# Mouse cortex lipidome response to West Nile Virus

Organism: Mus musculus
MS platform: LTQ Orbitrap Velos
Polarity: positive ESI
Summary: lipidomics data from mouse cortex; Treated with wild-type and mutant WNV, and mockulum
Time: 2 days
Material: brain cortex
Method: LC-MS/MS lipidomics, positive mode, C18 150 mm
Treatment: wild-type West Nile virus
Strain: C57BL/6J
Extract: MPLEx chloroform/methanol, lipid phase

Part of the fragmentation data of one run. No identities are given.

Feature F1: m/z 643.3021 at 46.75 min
|| m/z || Abund ||
|| 284.3036 || 28.9 ||
|| 339.1457 || 49.2 ||
|| 369.3714 || 28.0 ||
|| 401.4771 || 31.0 ||
|| 526.2667 || 24.4 ||
|| 580.6363 || 23.2 ||
|| 598.6441 || 100.0 ||
|| 624.7486 || 26.7 ||
|| 625.6124 || 63.6 ||
|| 626.3858 || 47.4 ||
|| 627.0932 || 11.2 ||

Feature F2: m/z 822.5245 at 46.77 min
|| m/z || Abund ||
|| 184.0483 || 4.9 ||
|| 464.2164 || 9.0 ||
|| 482.9520 || 6.4 ||
|| 496.4456 || 18.7 ||
|| 604.4941 || 4.1 ||
|| 605.1977 || 4.7 ||
|| 637.5737 || 45.5 ||
|| 649.6873 || 4.2 ||
|| 650.7665 || 6.3 ||
|| 681.4769 || 100.0 ||
|| 724.6185 || 4.8 ||
|| 766.4973 || 6.9 ||
|| 778.3506 || 4.4 ||
|| 804.6289 || 58.6 ||

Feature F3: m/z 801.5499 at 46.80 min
|| m/z || Abund ||
|| 483.4580 || 33.7 ||
|| 532.3484 || 26.3 ||
|| 576.3471 || 29.2 ||
|| 598.7076 || 28.1 ||
|| 621.6626 || 22.9 ||
|| 647.6862 || 21.7 ||
|| 655.3752 || 30.0 ||
|| 660.8333 || 39.6 ||
|| 741.7887 || 25.7 ||
|| 742.6655 || 36.9 ||
|| 744.0078 || 20.1 ||
|| 757.7413 || 21.2 ||
|| 766.6407 || 44.0 ||
|| 783.3215 || 100.0 ||

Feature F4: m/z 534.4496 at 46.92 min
|| m/z || Abund ||
|| 227.0522 || 10.3 ||
|| 235.1849 || 31.1 ||
|| 247.1954 || 7.3 ||
|| 282.0698 || 35.0 ||
|| 320.3232 || 17.1 ||
|| 326.3958 || 29.6 ||
|| 352.1941 || 7.4 ||
|| 380.4675 || 31.4 ||
|| 476.5647 || 14.1 ||
|| 480.6961 || 11.6 ||
|| 488.4249 || 20.2 ||
|| 506.5072 || 67.2 ||
|| 515.4622 || 26.1 ||
|| 516.5787 || 100.0 ||

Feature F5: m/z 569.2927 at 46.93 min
|| m/z || Abund ||
|| 401.1064 || 18.5 ||
|| 457.1686 || 100.0 ||
|| 513.2311 || 13.5 ||

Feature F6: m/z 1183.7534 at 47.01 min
|| m/z || Abund ||
|| 459.1060 || 19.9 ||
|| 549.6528 || 18.8 ||
|| 717.5211 || 16.3 ||
|| 797.3617 || 18.6 ||
|| 821.7603 || 29.3 ||
|| 826.6035 || 13.8 ||
|| 877.5258 || 15.2 ||
|| 893.3606 || 16.4 ||
|| 1067.8606 || 27.5 ||
|| 1075.2064 || 20.4 ||
|| 1123.7886 || 15.1 ||
|| 1124.8112 || 22.2 ||
|| 1165.7566 || 100.0 ||
|| 1166.8351 || 25.8 ||

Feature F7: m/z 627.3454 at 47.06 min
|| m/z || Abund ||
|| 197.0618 || 12.2 ||
|| 267.2821 || 14.1 ||
|| 270.1964 || 20.2 ||
|| 271.1999 || 20.0 ||
|| 311.3506 || 16.1 ||
|| 331.3504 || 11.3 ||
|| 340.3501 || 98.7 ||
|| 341.3597 || 100.0 ||
|| 342.3513 || 19.8 ||
|| 343.3578 || 26.2 ||
|| 345.2542 || 40.9 ||
|| 410.4199 || 12.4 ||
|| 489.5342 || 17.8 ||
|| 531.4507 || 16.5 ||

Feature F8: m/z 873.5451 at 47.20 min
|| m/z || Abund ||
|| 184.0730 || 100.0 ||
|| 185.0777 || 8.4 ||
|| 252.2696 || 9.5 ||
|| 253.2726 || 5.0 ||
|| 264.2681 || 88.0 ||
|| 265.2714 || 53.3 ||
|| 269.2242 || 9.2 ||
|| 282.2804 || 10.1 ||
|| 287.2370 || 8.7 ||
|| 305.2463 || 4.6 ||
|| 327.2878 || 12.7 ||
|| 343.2632 || 9.0 ||
|| 533.5461 || 4.4 ||
|| 613.5223 || 6.2 ||

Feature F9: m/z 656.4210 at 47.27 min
|| m/z || Abund ||
|| 443.1760 || 5.4 ||
|| 499.2388 || 100.0 ||
|| 555.3018 || 65.1 ||
|| 611.3643 || 15.1 ||

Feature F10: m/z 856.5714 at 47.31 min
|| m/z || Abund ||
|| 120.9658 || 2.1 ||
|| 124.9996 || 4.5 ||
|| 184.0730 || 100.0 ||
|| 185.0767 || 19.8 ||
|| 186.0774 || 6.9 ||
|| 207.9976 || 10.2 ||
|| 671.5007 || 3.2 ||

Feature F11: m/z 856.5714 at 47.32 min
|| m/z || Abund ||
|| 184.0014 || 67.7 ||
|| 185.0591 || 15.8 ||
|| 186.0625 || 5.0 ||
|| 207.9090 || 12.8 ||
|| 286.9894 || 2.5 ||
|| 649.6645 || 17.4 ||
|| 671.5341 || 100.0 ||
|| 672.4026 || 3.4 ||
|| 689.6385 || 3.0 ||
|| 758.5137 || 12.2 ||
|| 769.4935 || 42.7 ||
|| 770.5350 || 3.1 ||
|| 838.4100 || 3.3 ||
|| 839.2957 || 2.1 ||

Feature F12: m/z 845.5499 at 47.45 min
|| m/z || Abund ||
|| 208.0433 || 43.2 ||
|| 449.3603 || 19.9 ||
|| 548.5557 || 23.5 ||
|| 585.6540 || 73.3 ||
|| 638.5728 || 45.5 ||
|| 660.6339 || 100.0 ||
|| 675.3949 || 29.5 ||
|| 704.7876 || 15.9 ||
|| 731.6194 || 17.8 ||
|| 758.7449 || 45.0 ||
|| 785.6047 || 20.2 ||
|| 812.9705 || 18.3 ||
|| 816.0311 || 27.7 ||
|| 827.6088 || 21.2 ||

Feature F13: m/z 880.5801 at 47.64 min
|| m/z || Abund ||
|| 183.9988 || 100.0 ||
|| 373.3136 || 9.1 ||
|| 487.2053 || 11.4 ||
|| 488.3979 || 3.1 ||
|| 530.3704 || 11.7 ||
|| 552.2488 || 61.0 ||
|| 553.1969 || 8.0 ||
|| 570.4235 || 3.3 ||
|| 695.5232 || 26.2 ||
|| 735.6027 || 7.7 ||
|| 736.5214 || 2.9 ||
|| 793.5784 || 28.2 ||
|| 837.5128 || 5.8 ||
|| 838.4301 || 3.4 ||

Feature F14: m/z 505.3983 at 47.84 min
|| m/z || Abund ||
|| 221.7917 || 10.4 ||
|| 223.0826 || 12.4 ||
|| 224.1296 || 13.8 ||
|| 280.9740 || 7.0 ||
|| 283.0297 || 22.3 ||
|| 341.8079 || 6.3 ||
|| 350.3546 || 17.4 ||
|| 379.1802 || 7.9 ||
|| 412.1174 || 10.4 ||
|| 448.3454 || 10.1 ||
|| 455.5145 || 9.9 ||
|| 460.9549 || 12.3 ||
|| 487.5285 || 100.0 ||
|| 489.0083 || 15.6 ||

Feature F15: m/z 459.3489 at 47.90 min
|| m/z || Abund ||
|| 170.0528 || 8.8 ||
|| 206.0488 || 21.6 ||
|| 256.2257 || 4.2 ||
|| 320.3829 || 3.5 ||
|| 376.3026 || 59.3 ||
|| 377.3044 || 6.6 ||
|| 442.3446 || 100.0 ||
|| 443.4078 || 17.3 ||
|| 459.3510 || 64.8 ||

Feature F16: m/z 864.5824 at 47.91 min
|| m/z || Abund ||
|| 184.0532 || 19.2 ||
|| 480.2935 || 28.7 ||
|| 536.2866 || 22.9 ||
|| 681.6343 || 20.1 ||
|| 713.4095 || 22.1 ||
|| 722.0752 || 16.0 ||
|| 766.3018 || 19.1 ||
|| 784.5905 || 100.0 ||
|| 798.7227 || 14.6 ||
|| 805.3582 || 15.6 ||
|| 808.7522 || 19.7 ||
|| 819.8058 || 29.1 ||
|| 828.3832 || 15.2 ||
|| 845.8220 || 29.5 ||

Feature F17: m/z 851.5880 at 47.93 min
|| m/z || Abund ||
|| 91.0540 || 4.9 ||
|| 93.0700 || 3.3 ||
|| 95.0856 || 3.7 ||
|| 97.0648 || 3.9 ||
|| 102.0549 || 100.0 ||
|| 104.9921 || 6.8 ||
|| 121.1013 || 4.0 ||
|| 124.9998 || 4.7 ||
|| 184.0731 || 80.3 ||
|| 185.0768 || 8.4 ||
|| 279.2670 || 5.7 ||
|| 588.5334 || 6.2 ||
|| 732.5728 || 24.2 ||
|| 772.5701 || 4.2 ||

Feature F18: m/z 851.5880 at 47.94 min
|| m/z || Abund ||
|| 184.0888 || 3.4 ||
|| 311.2830 || 4.6 ||
|| 324.1977 || 25.7 ||
|| 385.1869 || 15.5 ||
|| 465.2616 || 4.0 ||
|| 496.1958 || 5.1 ||
|| 566.2286 || 24.7 ||
|| 607.4746 || 100.0 ||
|| 608.0785 || 4.1 ||
|| 732.7019 || 11.7 ||
|| 772.6332 || 3.9 ||
|| 806.4711 || 30.4 ||
|| 807.2638 || 2.6 ||
|| 833.6545 || 14.7 ||

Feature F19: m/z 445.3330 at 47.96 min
|| m/z || Abund ||
|| 170.1028 || 9.6 ||
|| 206.0173 || 22.1 ||
|| 240.2482 || 3.9 ||
|| 306.3828 || 2.9 ||
|| 362.2539 || 48.8 ||
|| 428.3474 || 100.0 ||
|| 429.1957 || 5.3 ||

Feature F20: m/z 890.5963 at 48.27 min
|| m/z || Abund ||
|| 258.0642 || 48.4 ||
|| 633.6328 || 45.1 ||
|| 653.6392 || 12.3 ||
|| 691.4473 || 40.6 ||
|| 703.6680 || 13.9 ||
|| 704.7239 || 23.6 ||
|| 705.6678 || 100.0 ||
|| 789.4969 || 38.8 ||
|| 792.6202 || 15.4 ||
|| 832.5055 || 15.3 ||
|| 845.6360 || 12.7 ||
|| 872.5924 || 24.6 ||
|| 873.6749 || 12.6 ||
|| 890.5864 || 20.7 ||

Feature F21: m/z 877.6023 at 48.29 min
|| m/z || Abund ||
|| 364.3335 || 33.8 ||
|| 367.2456 || 23.4 ||
|| 472.3035 || 32.4 ||
|| 537.3569 || 25.3 ||
|| 566.1740 || 23.5 ||
|| 588.3198 || 60.5 ||
|| 605.2971 || 37.7 ||
|| 606.3634 || 26.5 ||
|| 635.1921 || 22.7 ||
|| 789.8545 || 23.2 ||
|| 813.4216 || 58.3 ||
|| 818.4633 || 56.5 ||
|| 819.5511 || 26.0 ||
|| 859.9535 || 100.0 ||

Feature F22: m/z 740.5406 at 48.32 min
|| m/z || Abund ||
|| 552.4667 || 12.5 ||
|| 560.5732 || 30.6 ||
|| 561.5845 || 30.5 ||
|| 578.6445 || 13.1 ||
|| 579.6982 || 11.7 ||
|| 600.6086 || 7.4 ||
|| 648.5203 || 10.1 ||
|| 678.3066 || 8.8 ||
|| 681.7374 || 11.1 ||
|| 682.6877 || 10.7 ||
|| 696.4701 || 66.1 ||
|| 706.4370 || 13.7 ||
|| 723.3776 || 19.2 ||
|| 724.3856 || 100.0 ||

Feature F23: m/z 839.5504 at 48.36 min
|| m/z || Abund ||
|| 342.4170 || 2.2 ||
|| 652.6060 || 27.7 ||
|| 653.6282 || 21.0 ||
|| 654.5764 || 100.0 ||
|| 655.2859 || 3.6 ||
|| 741.6738 || 13.1 ||
|| 742.5255 || 2.0 ||
|| 821.6519 || 3.0 ||

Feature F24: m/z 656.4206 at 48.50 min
|| m/z || Abund ||
|| 443.1771 || 4.4 ||
|| 499.2392 || 100.0 ||
|| 555.3022 || 71.9 ||
|| 611.3647 || 15.9 ||

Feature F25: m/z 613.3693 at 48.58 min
|| m/z || Abund ||
|| 444.1805 || 3.7 ||
|| 445.1835 || 4.8 ||
|| 499.2399 || 5.5 ||
|| 500.2433 || 45.7 ||
|| 501.2460 || 100.0 ||
|| 556.3065 || 11.9 ||
|| 557.3086 || 59.9 ||
|| 613.3710 || 11.1 ||

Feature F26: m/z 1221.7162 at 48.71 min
|| m/z || Abund ||
|| 349.1063 || 4.4 ||
|| 443.2973 || 11.8 ||
|| 499.2906 || 26.6 ||
|| 555.5621 || 29.9 ||
|| 556.3385 || 3.9 ||
|| 611.3049 || 100.0 ||
|| 795.6915 || 6.0 ||
|| 1189.9889 || 3.7 ||
|| 1204.7639 || 3.1 ||

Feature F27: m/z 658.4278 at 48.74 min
|| m/z || Abund ||
|| 444.1805 || 4.4 ||
|| 445.1819 || 4.9 ||
|| 499.2393 || 9.4 ||
|| 500.2426 || 60.3 ||
|| 501.2453 || 100.0 ||
|| 556.3050 || 22.6 ||
|| 557.3079 || 62.3 ||
|| 613.3701 || 14.3 ||

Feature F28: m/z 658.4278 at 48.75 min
|| m/z || Abund ||
|| 194.0531 || 3.9 ||
|| 373.4508 || 6.8 ||
|| 374.3327 || 4.7 ||
|| 448.9253 || 9.5 ||
|| 596.3851 || 6.4 ||
|| 613.5438 || 100.0 ||
|| 639.4510 || 2.1 ||
|| 640.8138 || 15.6 ||

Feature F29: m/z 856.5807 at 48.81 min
|| m/z || Abund ||
|| 183.9692 || 100.0 ||
|| 448.2852 || 5.9 ||
|| 528.4014 || 8.4 ||
|| 570.4653 || 19.3 ||
|| 671.4501 || 3.6 ||
|| 715.6184 || 3.0 ||
|| 757.7170 || 3.2 ||
|| 814.1810 || 5.2 ||
|| 838.6674 || 7.0 ||

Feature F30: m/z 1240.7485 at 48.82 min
|| m/z || Abund ||
|| 306.1969 || 40.8 ||
|| 614.1943 || 31.0 ||
|| 614.8347 || 19.5 ||
|| 617.3542 || 21.8 ||
|| 642.5432 || 21.9 ||
|| 899.5559 || 14.6 ||
|| 932.8296 || 5.5 ||
|| 1070.5457 || 37.6 ||
|| 1184.5591 || 15.7 ||
|| 1208.9883 || 17.6 ||
|| 1222.7694 || 100.0 ||
